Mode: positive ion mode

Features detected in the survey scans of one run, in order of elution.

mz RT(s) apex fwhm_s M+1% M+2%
302.121 131 6.3e3 2 - -
118.122 132 5.4e3 21 - -
207.110 132 4.2e4 2 9 -
185.125 132 7.2e3 2 - -
543.621 132 7.1e3 2 81 -
201.042 132 1.4e4 2 - -
128.950 132 1.2e4 117 - -
98.536 132 5.5e3 2 - -
154.990 132 4.7e3 163 - -
257.979 133 5.2e3 5 - -
417.244 133 1.2e4 2 23 -
233.155 133 1.0e4 2 - -
297.168 133 7.0e3 2 36 -
334.159 133 6.7e3 2 - -
365.212 134 2.9e4 2 38 -
218.151 134 6.1e3 57 - -
472.757 134 5.1e3 2 53 -
302.195 134 2.9e4 2 16 -
485.359 134 7.5e3 2 - -
185.022 134 6.1e3 52 - -
540.609 134 5.5e3 2 79 -
457.909 135 6.1e3 3 88 -
586.340 135 6.5e3 2 54 -
257.975 135 5.4e3 15 - -
391.227 136 3.2e4 2 59 -
229.152 136 6.7e3 2 - -
555.793 137 6.2e3 2 - -
500.922 137 2.2e4 2 85 -
142.976 137 2.2e4 24 - -
534.609 137 6.7e3 3 78 -
385.431 137 6.4e3 3 33 -
513.574 137 5.5e3 2 85 -
534.935 137 4.9e3 3 - -
385.682 137 4.8e3 2 - -
385.436 138 5.8e3 3 - -
239.145 138 1.2e4 2 - -
298.097 138 4.2e4 2 15 4
136.062 138 1.3e4 2 - -
239.149 138 1.2e4 3 - -
272.933 139 7.0e3 27 - -
